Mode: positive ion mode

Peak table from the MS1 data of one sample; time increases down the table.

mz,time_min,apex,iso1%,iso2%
498.503,15.03,1.7e1,-,-
535.491,15.03,1.6e1,-,-
590.566,15.03,1.6e1,-,-
109.517,15.03,1.1e1,-,-
541.203,15.04,3.5e1,-,-
548.517,15.04,2.3e1,-,-
156.992,15.04,2.1e1,-,-
354.330,15.04,1.7e1,-,-
167.987,15.04,1.6e1,-,-
570.588,15.04,1.2e1,-,-
631.584,15.04,1.0e1,-,-
144.982,15.04,4.9e1,-,-
142.990,15.04,3.8e1,-,-
453.785,15.04,3.7e1,-,-
552.550,15.04,2.6e1,-,-
715.186,15.04,1.7e1,-,-
337.165,15.05,3.7e1,-,-
620.590,15.05,2.3e1,-,-
125.970,15.05,1.4e1,-,-
572.502,15.05,1.2e1,-,-
564.537,15.06,2.0e1,-,-
466.431,15.06,1.4e1,-,-
112.970,15.06,9.6e0,-,-
648.636,15.07,1.5e1,-,-
525.507,15.07,1.3e1,-,-
207.022,15.07,1.1e1,-,-
105.957,15.07,7.1e0,-,-
582.568,15.08,2.1e1,-,-
182.189,15.08,1.9e1,-,-
523.487,15.08,1.7e1,-,-
566.553,15.09,3.1e1,-,-
146.983,15.09,2.4e1,-,-
140.958,15.09,2.0e1,-,-
111.278,15.09,1.3e1,-,-
538.530,15.10,3.0e1,43,-
113.966,15.10,2.7e1,-,-
568.558,15.10,2.2e1,-,-
563.534,15.10,1.9e1,-,-
224.995,15.10,1.1e1,-,-
534.496,15.11,3.3e1,-,-
636.642,15.11,2.1e1,-,-
588.542,15.11,1.9e1,-,-
530.450,15.11,1.4e1,-,-
550.533,15.12,3.0e1,-,-
286.912,15.12,2.4e1,-,-
158.962,15.12,1.7e1,-,-
547.487,15.12,1.6e1,-,-
662.664,15.12,1.2e1,-,-
626.652,15.12,1.1e1,-,-
223.994,15.13,4.8e1,-,-
284.909,15.13,4.8e1,-,-
565.549,15.13,1.5e1,-,-
101.969,15.13,1.2e1,-,-
512.402,15.13,1.1e1,-,-
131.531,15.13,8.1e0,-,-
522.500,15.14,2.4e1,-,-
686.633,15.14,1.4e1,-,-
314.273,15.14,1.4e1,-,-
504.439,15.14,1.2e1,-,-
578.565,15.14,3.1e1,-,-
609.594,15.14,1.7e1,-,-
676.674,15.14,1.5e1,-,-
552.545,15.15,3.5e1,-,-
620.613,15.15,3.1e1,-,-
510.504,15.15,3.0e1,-,-
520.479,15.15,2.9e1,-,-
564.546,15.15,2.5e1,-,-
147.955,15.15,1.7e1,-,-
302.975,15.15,1.4e1,-,-
101.965,15.15,1.4e1,-,-
109.521,15.15,1.0e1,-,-
245.884,15.16,5.1e1,-,-
142.991,15.16,4.4e1,-,-
467.284,15.16,1.9e1,-,-
165.991,15.17,4.4e1,-,-
536.519,15.17,3.3e1,-,-
620.597,15.17,3.2e1,-,-
114.017,15.17,2.7e1,-,-
494.806,15.17,2.5e1,-,-
509.473,15.17,1.5e1,-,-
696.645,15.17,1.1e1,-,-
187.984,15.17,9.1e0,-,-
551.527,15.18,2.1e1,-,-
138.981,15.19,3.3e1,-,-
618.597,15.19,3.0e1,-,-
506.474,15.19,2.3e1,-,-
678.678,15.19,1.9e1,-,-
602.557,15.19,1.7e1,-,-
380.332,15.19,1.5e1,-,-
487.356,15.19,1.4e1,-,-
580.217,15.19,1.0e1,-,-
587.540,15.19,7.6e0,-,-
684.629,15.19,7.1e0,-,-
101.009,15.20,4.7e1,-,-
621.604,15.20,1.9e1,-,-
399.313,15.20,1.6e1,-,-
664.668,15.20,1.6e1,-,-
105.956,15.20,1.1e1,-,-
496.479,15.20,2.7e1,-,-
508.477,15.20,2.6e1,-,-
117.964,15.20,2.6e1,-,-
207.017,15.20,1.1e1,-,-
692.681,15.21,1.1e1,-,-
624.631,15.22,2.2e1,-,-
553.545,15.22,1.8e1,-,-
525.526,15.22,1.6e1,-,-
470.466,15.22,1.5e1,-,-
593.589,15.23,1.9e1,-,-
498.490,15.23,1.8e1,-,-
715.199,15.23,1.7e1,-,-
676.684,15.23,1.6e1,-,-
125.972,15.23,1.6e1,-,-
657.592,15.23,1.3e1,-,-
136.028,15.23,9.1e0,-,-
576.542,15.24,3.4e1,-,-
551.521,15.24,2.3e1,-,-
649.630,15.24,1.3e1,-,-
570.468,15.24,1.1e1,-,-
564.544,15.25,4.3e1,-,-
146.983,15.25,2.9e1,-,-
592.572,15.25,2.7e1,-,-
546.490,15.25,2.0e1,-,-
484.484,15.25,1.7e1,-,-
103.957,15.25,1.5e1,-,-
541.548,15.25,1.4e1,-,-
617.578,15.25,8.5e0,-,-
663.430,15.25,8.1e0,-,-
338.345,15.25,3.8e1,-,-
167.986,15.25,2.0e1,-,-
285.910,15.25,9.1e0,-,-
551.534,15.26,2.3e1,-,-
563.539,15.26,1.8e1,-,-
113.517,15.26,1.5e1,-,-
547.495,15.26,1.3e1,-,-
111.280,15.26,1.1e1,-,-
592.585,15.27,3.4e1,-,-
117.960,15.27,2.8e1,-,-
558.488,15.27,2.2e1,-,-
600.538,15.27,2.2e1,-,-
567.566,15.27,2.2e1,-,-
688.658,15.27,1.5e1,-,-
589.541,15.27,1.5e1,-,-
606.593,15.28,3.7e1,-,-
494.806,15.28,2.6e1,-,-
101.971,15.28,1.2e1,-,-
490.438,15.28,1.1e1,-,-
594.591,15.29,3.8e1,-,-
566.554,15.29,3.0e1,-,-
541.207,15.29,2.9e1,-,-
560.517,15.29,2.5e1,-,-
574.523,15.29,2.3e1,-,-
244.885,15.29,1.9e1,-,-
112.090,15.29,1.6e1,-,-
146.980,15.30,2.9e1,-,-
648.639,15.30,2.9e1,-,-
539.190,15.30,1.5e1,-,-
544.482,15.30,1.1e1,-,-
436.374,15.30,1.0e1,-,-
665.674,15.30,1.0e1,-,-
341.268,15.30,1.0e1,-,-
422.381,15.30,1.0e1,-,-
110.018,15.31,4.4e1,-,-
524.516,15.31,3.8e1,-,-
550.527,15.31,3.6e1,-,-
100.960,15.31,2.2e1,-,-
660.638,15.31,2.0e1,-,-
563.522,15.31,2.0e1,-,-
607.600,15.31,1.7e1,-,-
690.662,15.31,1.4e1,-,-
302.896,15.31,1.0e1,-,-
507.265,15.31,4.9e1,-,-
245.878,15.31,3.6e1,-,-
574.540,15.31,3.5e1,-,-
604.578,15.31,3.0e1,-,-
494.457,15.31,2.9e1,-,-
256.906,15.31,2.5e1,-,-
480.445,15.31,2.1e1,-,-
117.962,15.32,2.6e1,-,-
582.595,15.32,2.1e1,-,-
244.891,15.32,2.0e1,-,-
102.509,15.32,1.3e1,-,-
685.604,15.32,8.5e0,-,-
522.503,15.33,3.9e1,-,-
520.483,15.33,2.9e1,-,-
241.886,15.33,2.2e1,-,-
131.534,15.33,8.1e0,-,-
101.011,15.34,4.4e1,-,-
662.666,15.34,2.6e1,-,-
664.658,15.34,2.5e1,-,-
142.995,15.34,2.5e1,-,-
112.087,15.34,1.4e1,-,-
371.104,15.34,1.3e1,-,-
178.990,15.34,1.2e1,-,-
694.716,15.34,1.1e1,-,-
335.280,15.34,1.0e1,-,-
590.572,15.35,4.1e1,-,-
564.545,15.35,3.9e1,-,-
534.495,15.35,3.8e1,-,-
578.565,15.35,3.8e1,-,-
510.504,15.35,3.3e1,-,-
103.956,15.35,1.8e1,-,-
535.510,15.35,1.4e1,-,-
223.991,15.36,4.4e1,-,-
113.521,15.36,1.3e1,-,-
629.543,15.36,9.1e0,-,-
552.543,15.36,4.1e1,-,-
110.973,15.36,1.5e1,-,-
508.275,15.36,1.5e1,-,-
513.517,15.36,1.4e1,-,-
592.265,15.36,1.3e1,-,-
580.575,15.37,4.1e1,-,-
145.959,15.37,4.0e1,-,-
647.634,15.37,1.1e1,-,-
550.539,15.38,4.8e1,-,-
540.554,15.38,3.3e1,-,-
608.600,15.38,3.1e1,-,-
637.631,15.38,1.6e1,-,-
136.022,15.38,1.5e1,-,-
583.583,15.38,1.1e1,-,-
188.971,15.38,1.1e1,-,-
101.508,15.39,4.5e1,-,-
576.536,15.39,3.8e1,-,-
548.509,15.39,3.3e1,-,-
620.616,15.39,3.1e1,-,-
644.607,15.39,2.6e1,-,-
591.561,15.39,2.3e1,-,-
103.959,15.39,2.1e1,-,-
481.323,15.39,1.8e1,-,-
625.643,15.39,1.4e1,-,-
567.578,15.40,2.0e1,-,-
484.465,15.40,1.7e1,-,-
528.554,15.40,1.4e1,-,-
468.452,15.40,1.3e1,-,-
536.512,15.41,4.6e1,52,-
566.565,15.41,3.5e1,-,-
593.583,15.41,2.8e1,-,-
156.991,15.41,2.1e1,-,-
652.693,15.41,2.0e1,-,-
167.989,15.41,1.6e1,-,-
712.660,15.41,1.5e1,-,-
624.650,15.42,2.7e1,-,-
422.356,15.42,1.7e1,-,-
504.449,15.42,1.3e1,-,-
102.506,15.42,8.9e0,-,-
604.582,15.42,4.1e1,-,-
568.574,15.42,3.5e1,-,-
521.476,15.42,2.0e1,-,-
715.200,15.42,1.8e1,-,-
182.192,15.42,1.8e1,-,-
580.580,15.43,4.2e1,-,-
453.776,15.43,3.4e1,-,-
508.478,15.43,2.9e1,-,-
649.642,15.43,2.3e1,-,-
593.559,15.43,2.1e1,-,-
707.482,15.43,1.4e1,-,-
447.252,15.43,1.3e1,-,-
436.374,15.43,7.1e0,-,-
551.536,15.44,2.3e1,-,-
541.214,15.44,1.7e1,-,-
573.505,15.44,1.5e1,-,-
530.462,15.44,1.2e1,-,-
113.964,15.45,2.1e1,-,-
112.083,15.45,1.7e1,-,-
656.621,15.45,1.3e1,-,-
639.657,15.45,1.1e1,-,-
454.426,15.45,1.1e1,-,-
562.527,15.46,4.0e1,-,-
538.527,15.46,3.9e1,-,-
245.879,15.46,3.8e1,-,-
608.597,15.46,3.7e1,-,-
630.590,15.46,3.0e1,-,-
614.542,15.46,2.4e1,-,-
480.432,15.46,2.3e1,-,-
498.497,15.46,2.2e1,-,-
690.704,15.46,1.5e1,-,-
401.279,15.46,1.5e1,-,-
113.515,15.46,1.2e1,-,-
124.965,15.46,1.0e1,-,-
111.280,15.46,6.9e0,-,-
548.516,15.47,4.4e1,-,-
245.884,15.47,3.4e1,-,-
513.515,15.47,1.4e1,-,-
500.513,15.47,1.1e1,-,-
483.450,15.47,9.1e0,-,-
241.887,15.47,2.8e1,-,-
658.627,15.47,2.1e1,-,-
523.498,15.47,1.9e1,-,-
623.623,15.47,1.8e1,-,-
927.217,15.47,1.8e1,-,-
466.421,15.47,1.7e1,-,-
635.630,15.47,1.6e1,-,-
163.993,15.47,1.1e1,-,-
423.336,15.47,8.7e0,-,-
705.708,15.47,7.1e0,-,-
636.636,15.48,3.7e1,-,-
102.131,15.48,1.5e1,-,-
508.274,15.48,1.3e1,-,-
504.453,15.48,1.0e1,-,-
566.561,15.49,4.5e1,-,-
634.613,15.49,3.7e1,-,-
496.480,15.49,2.8e1,-,-
171.147,15.49,1.3e1,-,-
185.992,15.49,1.2e1,-,-
680.606,15.49,7.9e0,-,-
526.527,15.50,4.3e1,-,-
550.523,15.50,4.0e1,-,-
522.495,15.50,3.9e1,-,-
512.510,15.50,2.8e1,-,-
664.669,15.50,2.6e1,-,-
539.541,15.50,2.4e1,-,-
246.878,15.50,1.1e1,-,-
592.574,15.51,4.7e1,-,-
620.600,15.51,4.1e1,-,-
551.523,15.51,3.2e1,-,-
549.506,15.51,2.3e1,-,-
547.483,15.51,2.1e1,-,-
637.642,15.51,1.7e1,-,-
509.475,15.51,1.5e1,-,-
507.463,15.51,1.0e1,-,-
102.089,15.51,9.1e0,-,-
101.961,15.51,8.0e0,-,-
606.591,15.52,4.0e1,-,-
632.614,15.52,3.5e1,-,-
660.636,15.52,2.8e1,-,-
690.691,15.52,1.8e1,-,-
505.440,15.52,1.0e1,-,-
516.451,15.52,6.0e0,-,-
618.593,15.53,4.4e1,-,-
622.618,15.53,4.3e1,-,-
567.565,15.53,2.3e1,-,-
581.578,15.53,1.9e1,-,-
675.645,15.53,1.7e1,-,-
483.461,15.53,1.6e1,-,-
167.993,15.53,1.4e1,-,-
137.962,15.53,1.3e1,-,-
626.668,15.53,7.1e0,-,-
284.910,15.53,3.6e1,-,-
596.603,15.53,3.4e1,-,-
512.515,15.53,3.0e1,-,-
658.617,15.53,2.4e1,-,-
539.528,15.53,2.3e1,-,-
672.636,15.53,2.1e1,-,-
113.964,15.53,1.8e1,-,-
575.550,15.54,2.2e1,-,-
704.705,15.54,2.0e1,-,-
506.458,15.54,1.8e1,-,-
178.996,15.54,7.1e0,-,-
522.493,15.55,4.7e1,-,-
507.272,15.55,4.2e1,-,-
560.498,15.55,2.5e1,-,-
542.562,15.55,1.5e1,-,-
141.956,15.56,3.6e1,-,-
648.622,15.56,3.6e1,-,-
610.617,15.56,3.6e1,-,-
650.640,15.56,3.5e1,-,-
646.620,15.56,3.4e1,-,-
634.628,15.57,4.2e1,-,-
496.478,15.57,2.8e1,-,-
621.613,15.57,2.2e1,-,-
661.634,15.57,2.0e1,-,-
484.472,15.57,2.0e1,-,-
533.494,15.57,1.3e1,-,-
528.444,15.57,1.1e1,-,-
562.526,15.58,4.1e1,-,-
588.542,15.58,3.4e1,-,-
664.678,15.58,3.2e1,-,-
573.524,15.58,1.4e1,-,-
163.992,15.58,7.1e0,-,-
520.492,15.59,2.7e1,-,-
633.613,15.59,2.1e1,-,-
649.621,15.59,2.0e1,-,-
685.645,15.59,9.1e0,-,-
510.498,15.60,3.5e1,-,-
551.536,15.60,3.3e1,-,-
676.675,15.60,2.7e1,-,-
539.539,15.60,2.3e1,-,-
688.675,15.60,2.1e1,-,-
494.799,15.60,1.4e1,-,-
504.450,15.60,1.1e1,-,-
568.576,15.61,4.6e1,-,-
576.546,15.61,4.6e1,-,-
602.561,15.61,4.1e1,-,-
634.609,15.61,3.7e1,-,-
561.508,15.61,2.0e1,-,-
683.598,15.61,8.3e0,-,-
604.570,15.62,3.8e1,-,-
537.513,15.62,2.8e1,-,-
656.617,15.62,1.9e1,-,-
650.645,15.63,2.9e1,-,-
572.506,15.63,2.6e1,-,-
182.193,15.63,2.6e1,-,-
558.502,15.63,2.1e1,-,-
286.906,15.63,1.5e1,-,-
701.678,15.63,1.0e1,-,-
522.487,15.64,4.3e1,-,-
582.589,15.64,4.0e1,-,-
567.567,15.64,2.7e1,-,-
136.022,15.64,1.5e1,-,-
456.439,15.64,1.1e1,-,-
105.954,15.64,9.9e0,-,-
